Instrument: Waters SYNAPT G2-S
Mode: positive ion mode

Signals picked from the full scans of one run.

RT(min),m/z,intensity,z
2.31,235.132,4.8e2,-
2.31,214.107,4.3e2,-
2.31,125.096,3.9e2,-
2.31,245.094,3.8e2,-
2.31,228.123,3.8e2,-
2.32,200.092,1.2e3,-
2.32,232.154,1.1e3,1
2.32,122.024,9.9e2,-
2.32,226.038,9.5e2,-
2.32,410.180,9.2e2,1
2.32,378.147,7.9e2,-
2.32,208.169,7.5e2,-
2.32,492.161,7.1e2,-
2.32,243.098,6.8e2,-
2.32,779.150,5.6e2,-
2.32,241.052,4.9e2,-
2.32,211.996,4.7e2,-
2.32,127.061,4.0e2,-
2.32,192.138,3.9e2,-
2.34,130.086,1.6e3,-
2.34,273.075,1.5e3,-
2.34,116.107,5.7e2,-
2.34,223.145,5.7e2,-
2.34,229.099,4.6e2,-
2.34,164.070,4.5e2,-
2.34,272.092,4.2e2,-
2.36,364.024,8.3e2,-
2.36,191.081,6.1e2,-
2.36,110.035,5.4e2,-
2.36,136.039,4.8e2,-
2.36,158.096,4.5e2,-
2.37,355.042,1.2e3,-
2.37,186.075,1.2e3,-
2.37,791.226,6.2e2,-
2.37,163.123,5.9e2,-
2.37,257.046,5.7e2,-
2.37,705.129,5.0e2,-
2.37,159.019,4.8e2,-
2.37,780.147,4.6e2,1
2.37,135.030,4.3e2,-
2.39,239.139,9.8e2,-
2.39,178.024,9.2e2,-
2.39,165.102,7.9e2,-
2.39,136.076,6.6e2,-
2.39,151.123,5.3e2,-
2.39,497.119,5.1e2,-
2.39,800.240,4.9e2,-
2.39,221.082,4.5e2,-
2.39,220.134,3.9e2,-
2.39,274.077,3.8e2,-
2.41,218.138,1.2e3,-
2.41,257.030,1.2e3,-
2.41,138.091,8.5e2,-
2.41,272.063,6.8e2,-
2.41,149.096,5.7e2,-
2.41,222.113,4.4e2,-
2.41,222.086,4.0e2,-
2.41,225.123,3.8e2,-
2.43,633.180,1.1e3,-
2.43,219.114,9.6e2,-
2.43,448.094,8.3e2,-
2.43,339.076,7.3e2,-
2.43,314.091,6.3e2,-
2.43,341.018,5.0e2,-
2.43,168.066,4.6e2,-
2.43,300.143,4.2e2,-
2.43,712.202,3.9e2,-
2.45,230.139,9.7e2,-
2.45,160.042,9.1e2,-
2.45,259.104,6.1e2,-
2.45,720.715,6.1e2,-
2.45,207.114,5.9e2,-
2.45,162.091,5.7e2,-
2.45,350.122,5.2e2,-
2.45,174.091,4.9e2,-
2.45,125.071,4.5e2,-
2.45,231.142,4.5e2,-
2.45,164.107,4.1e2,-
2.45,111.091,3.8e2,-
2.45,254.101,3.8e2,-
2.47,178.089,1.2e3,-
2.47,282.133,9.7e2,-
2.47,113.023,8.0e2,-
2.47,133.032,5.8e2,-
2.47,275.138,4.6e2,-
2.47,183.068,4.4e2,-
2.47,267.132,4.2e2,-
2.47,299.159,3.9e2,-
2.49,475.137,1.3e3,-
2.49,204.068,9.3e2,-
2.49,281.050,7.2e2,-
2.49,799.737,5.1e2,-
2.49,837.235,4.7e2,-
2.49,259.109,4.0e2,-
2.49,156.065,4.0e2,-
2.49,170.118,3.9e2,-
2.49,302.196,3.8e2,-
2.51,355.069,7.2e2,-
2.51,177.054,5.4e2,-
2.51,161.136,5.3e2,-
2.51,671.137,4.4e2,-
2.52,219.112,8.2e2,-
2.52,140.107,7.5e2,-
2.52,729.727,5.3e2,-
2.52,655.164,4.0e2,-
2.52,193.122,3.8e2,-
2.52,220.097,3.8e2,-
2.54,181.033,1.4e3,-
2.54,151.086,9.1e2,-
2.54,148.112,8.5e2,-
2.54,836.244,7.2e2,-
2.54,207.149,4.7e2,-
2.54,739.696,4.3e2,-
2.54,168.032,4.1e2,-
2.54,415.035,3.8e2,-
2.56,237.123,1.5e3,1
2.56,186.112,1.4e3,-
2.56,135.055,1.0e3,-
2.56,808.747,6.5e2,2
2.56,106.029,5.3e2,-
2.56,265.154,4.6e2,-
2.56,209.116,4.6e2,-
2.56,165.057,4.5e2,-
2.56,391.017,4.4e2,-
2.56,318.097,4.0e2,-
2.56,105.070,3.9e2,-
2.56,191.107,3.9e2,-
2.56,109.052,3.8e2,-
2.58,650.207,1.7e3,-
2.58,192.101,1.4e3,-
2.58,181.060,1.3e3,1
2.58,283.127,8.3e2,-
2.58,298.114,8.2e2,-
2.58,255.133,7.1e2,-
2.58,309.145,4.9e2,-
2.58,145.048,4.5e2,-
2.58,121.101,4.5e2,-
2.58,163.111,4.4e2,-
2.58,233.128,4.2e2,-
2.58,146.096,3.8e2,-
2.59,191.118,1.2e3,-
2.59,105.034,6.4e2,-
2.59,137.107,6.0e2,-
2.61,513.090,6.3e2,-
2.61,133.101,4.8e2,-
2.61,206.118,4.8e2,-
2.63,116.045,1.3e3,-
2.63,167.071,7.9e2,-
2.63,259.099,5.2e2,-
2.63,206.044,5.2e2,-
2.63,180.065,4.7e2,-
2.63,182.117,4.2e2,-
2.64,729.229,9.5e2,2
2.64,335.121,7.9e2,-
2.64,109.065,5.1e2,-
2.64,834.753,5.0e2,-
2.66,808.251,1.1e3,2
2.66,177.127,6.4e2,-
2.66,676.707,5.1e2,-
2.66,755.725,5.0e2,-
2.68,252.159,1.4e3,-
2.68,270.169,1.4e3,-
2.68,387.124,8.2e2,-
2.68,184.096,4.6e2,-
2.70,160.076,7.0e2,-
2.78,100.076,7.3e2,-
2.78,108.011,3.8e2,-
2.79,233.092,1.2e3,-
2.79,177.055,7.1e2,-
2.79,158.060,4.3e2,-
2.81,226.143,9.1e2,-
2.81,819.069,7.2e2,-
2.81,378.149,6.8e2,-
2.81,835.247,5.8e2,-
2.81,579.557,3.8e2,-
2.83,393.049,1.3e3,-
2.83,339.047,6.6e2,-
2.83,179.040,6.2e2,-
2.83,555.054,5.5e2,-
2.83,311.549,4.6e2,-
2.84,713.064,1.3e3,-
2.84,553.055,1.0e3,-
2.84,126.066,1.0e3,-
2.84,711.066,9.9e2,1
2.84,442.057,9.8e2,1
2.84,216.123,8.3e2,-
2.84,471.554,7.8e2,-
2.84,500.053,6.5e2,-
2.84,287.043,4.9e2,-
2.84,388.389,4.5e2,-
2.84,578.560,4.3e2,-
2.84,127.086,3.8e2,-
2.86,607.057,1.6e3,1
2.86,605.060,1.4e3,-
2.86,606.059,1.2e3,-
2.86,714.062,1.1e3,-
2.86,139.058,1.1e3,-
2.86,450.046,8.9e2,-
2.86,717.058,6.9e2,-
2.86,395.046,6.3e2,-
2.86,835.227,5.2e2,-
2.86,175.072,4.9e2,-
2.86,417.554,4.6e2,-
2.86,766.066,3.9e2,1
2.86,793.569,3.8e2,-
2.88,501.052,1.9e3,1
2.88,447.050,1.1e3,-
2.88,604.061,1.0e3,-
2.88,715.060,9.6e2,-
2.88,474.550,6.2e2,1
2.88,283.048,5.2e2,-
2.88,740.568,4.5e2,-
2.90,554.054,1.1e3,-
2.90,712.070,9.2e2,-
2.90,473.551,9.1e2,-
2.90,342.044,9.0e2,-
2.90,551.058,7.5e2,-
2.90,550.061,7.0e2,-
2.90,817.074,4.1e2,-
2.91,497.058,1.7e3,1
2.91,336.052,1.4e3,-
2.91,472.553,1.0e3,-
2.91,285.047,6.5e2,-
2.91,738.566,4.8e2,-
2.91,823.060,4.6e2,-
2.93,552.057,1.3e3,-
2.93,821.069,8.8e2,-
2.93,716.058,5.8e2,-
2.93,603.065,5.4e2,-
2.93,495.063,5.2e2,-
2.93,418.553,4.1e2,-
2.95,391.053,1.1e3,-
2.95,389.055,5.7e2,-
2.95,470.556,4.4e2,-
2.96,177.043,7.1e2,-
2.96,612.185,4.8e2,-
2.96,400.268,4.3e2,-
2.96,556.051,3.9e2,-
2.99,761.217,1.2e3,-
3.03,126.055,1.1e3,-
3.03,233.153,3.9e2,-
3.04,135.080,9.6e2,-
3.04,128.049,6.5e2,-
3.04,203.052,4.9e2,-
3.04,300.181,4.2e2,-
3.04,114.055,4.1e2,-
3.06,107.049,1.9e3,1
3.06,224.091,1.8e3,1
3.06,147.060,1.1e3,-
3.06,182.047,1.1e3,-
3.06,178.053,7.5e2,-
3.06,181.133,7.0e2,-
3.06,192.065,6.3e2,-
3.06,186.076,5.6e2,-
3.06,222.076,5.5e2,-
3.06,225.109,5.1e2,-
3.06,262.047,4.5e2,-
3.06,195.112,4.4e2,-
3.06,304.164,3.9e2,-
3.08,203.110,9.6e2,-
3.08,550.626,8.9e2,-
3.08,196.096,7.8e2,-
3.08,182.117,7.6e2,-
3.08,122.060,7.0e2,-
3.08,158.027,6.8e2,-
3.08,232.118,6.0e2,-
3.08,226.106,5.4e2,-
3.08,241.118,5.3e2,-
3.08,171.076,5.3e2,-
3.08,164.037,5.2e2,-
3.08,218.102,5.1e2,-
3.08,555.308,4.5e2,-
3.08,230.248,4.1e2,-
3.10,148.112,1.7e3,-
3.10,219.112,1.6e3,1
3.10,134.096,1.5e3,-
3.10,179.070,1.4e3,-
3.10,137.059,1.1e3,-
3.10,181.097,9.2e2,-
3.10,388.393,7.2e2,-
3.10,261.124,6.9e2,-
3.10,146.097,6.7e2,-
3.10,198.112,6.5e2,-
3.10,225.123,5.9e2,-
3.10,254.101,5.8e2,-
3.10,202.107,5.5e2,-
3.10,205.098,5.3e2,-
3.10,220.136,5.3e2,-
3.10,121.065,5.2e2,-
3.10,145.028,5.2e2,-
3.10,244.060,5.1e2,-
3.10,217.097,4.9e2,-
3.10,223.106,4.7e2,-
3.10,166.072,4.7e2,-
3.10,144.138,4.7e2,-
3.10,303.137,4.2e2,-
3.10,191.143,4.2e2,-
3.10,235.134,4.2e2,-
3.10,242.138,4.1e2,-
3.10,315.132,4.1e2,-
3.11,146.117,1.6e3,-
3.11,191.118,1.5e3,-
3.11,194.103,9.1e2,-
3.11,246.073,8.6e2,-
3.11,269.149,8.2e2,-
3.11,128.070,7.9e2,-
3.11,174.091,7.7e2,-
3.11,162.092,7.6e2,-
3.11,125.096,7.4e2,-
3.11,240.122,7.3e2,-
3.11,233.128,7.2e2,-
3.11,200.128,7.1e2,-
3.11,207.111,6.9e2,-
3.11,184.097,6.5e2,-
3.11,164.106,6.4e2,-
3.11,212.091,6.1e2,-
3.11,238.126,5.8e2,-
3.11,178.098,5.4e2,-
3.11,301.213,5.0e2,-
3.11,238.106,4.8e2,-
3.11,230.102,4.8e2,-
3.11,240.087,4.5e2,-
3.11,161.108,4.2e2,-
3.11,366.408,4.0e2,-
3.11,273.180,3.9e2,-
3.11,190.143,3.9e2,-
3.13,116.070,1.7e3,-
3.13,172.096,1.5e3,-
3.13,553.292,1.3e3,1
3.13,283.111,1.2e3,-
3.13,239.139,1.1e3,-
3.13,398.253,1.0e3,1
3.13,224.128,8.4e2,-
3.13,261.094,7.4e2,-
3.13,151.076,7.2e2,-
3.13,416.263,6.4e2,-
3.13,290.150,6.0e2,-
3.13,194.081,5.6e2,-
3.13,315.139,5.6e2,-
3.13,296.158,5.5e2,-
3.13,211.106,4.8e2,-
3.13,218.117,4.6e2,-
3.13,338.171,4.5e2,-
3.13,615.402,4.5e2,-
3.13,455.166,4.3e2,-
3.13,258.115,4.0e2,-
3.13,107.085,3.8e2,-
3.15,269.094,1.2e3,-
3.15,272.092,1.1e3,-
3.15,322.104,8.2e2,-
3.15,311.167,7.8e2,-
3.15,487.506,7.6e2,-
3.15,326.195,7.6e2,-
3.15,205.096,6.2e2,-
3.15,208.097,5.7e2,-
3.15,133.101,5.3e2,-
3.15,169.133,5.2e2,-
3.15,288.066,4.8e2,-
3.15,197.128,4.5e2,-
3.15,253.154,4.5e2,-
3.15,326.378,4.3e2,-
3.15,333.145,4.0e2,-
3.15,283.165,4.0e2,-
3.15,252.084,3.9e2,-
3.16,372.237,1.1e3,-
3.16,265.153,1.1e3,-
3.16,306.130,1.1e3,-
3.16,193.133,1.0e3,-
3.16,267.120,7.5e2,-
3.16,226.180,5.7e2,-
3.16,297.087,5.2e2,-
3.16,282.131,5.0e2,-
3.16,182.081,4.8e2,-
3.16,209.154,4.5e2,-
3.16,297.167,4.5e2,-
3.16,411.196,4.3e2,-
3.16,234.132,4.2e2,-
3.16,199.109,3.9e2,-
3.16,439.194,3.8e2,-
3.16,341.017,3.8e2,-
3.18,299.158,1.3e3,-
3.18,210.112,7.3e2,-
3.18,281.147,6.6e2,-
3.18,229.155,5.6e2,-
3.18,274.108,4.5e2,-
3.18,246.169,4.4e2,-
3.18,267.133,4.2e2,-
3.18,182.190,3.9e2,-
3.18,402.285,3.8e2,-
3.20,232.154,1.5e3,-
3.20,255.134,1.1e3,-
3.20,126.091,6.5e2,-
3.20,331.132,6.4e2,-
3.20,259.165,5.8e2,-
3.20,206.045,5.5e2,-
3.20,139.123,4.8e2,-
3.20,246.114,4.8e2,-
3.20,121.101,4.6e2,-
3.20,284.977,4.3e2,-
3.20,250.144,4.2e2,-
